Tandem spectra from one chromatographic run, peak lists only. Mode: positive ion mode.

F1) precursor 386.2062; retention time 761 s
81.092 / 0.060; 127.876 / 0.024; 179.217 / 0.046; 180.184 / 0.024; 224.089 / 0.031; 240.096 / 0.047; 241.250 / 0.065; 260.247 / 0.026; 273.269 / 0.051; 307.224 / 0.033; 313.160 / 0.488; 314.271 / 0.726; 323.258 / 0.026; 326.174 / 0.021; 358.267 / 0.036; 368.243 / 0.476; 369.265 / 1.000

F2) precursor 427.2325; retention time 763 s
111.066 / 0.039; 128.932 / 0.175; 141.058 / 0.023; 269.090 / 1.000; 287.088 / 0.256; 342.237 / 0.096; 409.191 / 0.080; 410.287 / 0.037

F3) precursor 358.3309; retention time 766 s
115.055 / 0.051; 115.993 / 0.027; 133.044 / 0.030; 171.997 / 0.066; 204.183 / 0.051; 220.164 / 0.023; 228.082 / 0.028; 230.221 / 0.026; 245.137 / 0.060; 246.095 / 0.103; 298.279 / 0.023; 300.359 / 0.020; 313.086 / 1.000; 314.285 / 0.023; 318.118 / 0.025; 322.251 / 0.024; 323.221 / 0.022; 324.194 / 0.797; 325.305 / 0.027; 340.305 / 0.298; 341.219 / 0.112; 354.114 / 0.024

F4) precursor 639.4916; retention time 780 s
109.101 / 0.046; 110.879 / 0.038; 121.867 / 0.035; 128.953 / 0.054; 320.255 / 0.343; 340.220 / 0.270; 342.237 / 1.000; 360.234 / 0.200; 376.270 / 0.036; 378.243 / 0.048; 413.123 / 0.034; 533.706 / 0.031; 569.186 / 0.032; 575.232 / 0.029

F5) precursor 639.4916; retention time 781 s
292.207 / 0.025; 310.064 / 0.021; 312.941 / 0.023; 320.245 / 0.303; 342.272 / 1.000; 343.335 / 0.045; 349.268 / 0.042; 360.106 / 0.035; 397.263 / 0.020; 411.297 / 0.030; 441.436 / 0.020; 489.220 / 0.031; 516.674 / 0.039; 537.641 / 0.024; 539.177 / 0.021; 550.487 / 0.023; 554.142 / 0.053; 579.291 / 0.060; 581.517 / 0.023; 583.276 / 0.043; 595.131 / 0.023; 603.502 / 0.021; 621.496 / 0.505

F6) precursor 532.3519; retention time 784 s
319.108 / 0.048; 375.171 / 1.000; 431.233 / 0.800; 487.296 / 0.274; 532.354 / 0.051

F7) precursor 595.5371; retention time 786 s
91.079 / 0.044; 97.855 / 0.048; 102.970 / 0.046; 106.856 / 0.065; 107.030 / 0.054; 108.044 / 0.136; 111.137 / 0.044; 115.103 / 0.044; 128.952 / 0.045; 184.073 / 1.000; 192.843 / 0.043; 194.114 / 0.275; 195.059 / 0.052; 199.231 / 0.046; 206.115 / 0.057; 213.054 / 0.071; 220.130 / 0.234; 227.794 / 0.053; 283.018 / 0.063; 287.777 / 0.041; 301.128 / 0.057; 313.277 / 0.074; 334.079 / 0.052; 376.434 / 0.058; 378.231 / 0.103; 385.897 / 0.043; 403.459 / 0.056; 407.265 / 0.045; 515.212 / 0.123; 560.910 / 0.066; 577.519 / 0.372

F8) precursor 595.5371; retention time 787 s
194.061 / 0.079; 220.067 / 0.046; 239.042 / 0.022; 253.061 / 0.020; 260.132 / 0.036; 283.058 / 0.039; 296.146 / 0.022; 298.195 / 0.046; 318.225 / 0.051; 396.126 / 0.020; 415.463 / 0.110; 423.276 / 0.020; 472.303 / 0.029; 503.286 / 0.021; 510.174 / 0.044; 515.314 / 0.061; 521.114 / 0.020; 535.473 / 0.046; 537.485 / 0.030; 550.365 / 0.026; 559.399 / 0.020; 561.229 / 0.035; 576.511 / 0.176; 577.489 / 1.000; 578.179 / 0.046

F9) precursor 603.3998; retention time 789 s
134.031 / 0.097; 151.098 / 0.190; 152.101 / 0.139; 153.144 / 0.085; 195.159 / 0.223; 218.120 / 0.158; 258.926 / 0.182; 265.317 / 0.648; 267.304 / 0.312; 275.190 / 0.227; 289.114 / 0.130; 293.135 / 0.412; 306.894 / 0.105; 314.242 / 0.342; 319.394 / 0.280; 330.355 / 0.161; 332.403 / 0.279; 337.272 / 0.186; 342.360 / 0.222; 353.300 / 0.178; 367.338 / 0.281; 377.128 / 0.375; 387.361 / 0.344; 461.437 / 0.195; 505.213 / 0.601; 515.386 / 0.269; 540.365 / 0.129; 542.307 / 0.083; 545.413 / 0.126; 550.374 / 0.239; 561.247 / 0.082; 568.934 / 0.387; 569.627 / 0.089; 584.620 / 0.263; 585.438 / 1.000; 586.346 / 0.364

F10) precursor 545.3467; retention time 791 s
194.159 / 0.152; 220.117 / 0.134; 221.006 / 0.081; 228.088 / 0.111; 247.826 / 0.108; 265.032 / 0.179; 266.104 / 0.580; 268.127 / 0.120; 283.234 / 0.095; 315.218 / 0.103; 318.204 / 0.196; 334.921 / 0.116; 358.362 / 0.099; 366.171 / 0.091; 371.413 / 0.101; 375.271 / 0.151; 381.325 / 0.087; 425.039 / 0.209; 426.984 / 0.179; 447.314 / 0.294; 460.058 / 0.119; 461.912 / 0.156; 470.461 / 0.090; 481.448 / 0.239; 482.435 / 0.195; 484.272 / 0.132; 485.259 / 0.135; 488.534 / 0.239; 489.293 / 0.157; 491.478 / 0.098; 500.329 / 0.111; 509.195 / 0.297; 510.414 / 0.256; 526.439 / 0.359; 527.215 / 1.000; 528.134 / 0.785

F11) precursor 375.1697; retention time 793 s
263.046 / 0.477; 319.108 / 1.000; 375.171 / 0.547

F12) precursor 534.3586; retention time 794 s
236.126 / 0.036; 255.738 / 0.021; 320.112 / 0.044; 320.258 / 0.031; 375.169 / 0.174; 376.174 / 0.821; 377.177 / 1.000; 431.237 / 0.031; 432.236 / 0.413; 433.239 / 0.995; 488.300 / 0.059; 489.302 / 0.477; 509.263 / 0.024

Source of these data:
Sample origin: Mus musculus
Acquired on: LTQ Orbitrap Velos
Study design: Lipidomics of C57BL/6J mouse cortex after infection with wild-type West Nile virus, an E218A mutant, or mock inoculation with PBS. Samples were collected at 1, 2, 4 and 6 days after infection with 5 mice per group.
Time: 4 days
Strain: C57BL/6J
Material: brain cortex
Method: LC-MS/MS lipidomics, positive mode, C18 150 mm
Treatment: wild-type West Nile virus
Extract: MPLEx chloroform/methanol, lipid phase
Data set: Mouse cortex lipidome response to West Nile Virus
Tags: omics, lipidomics, WNV
Repository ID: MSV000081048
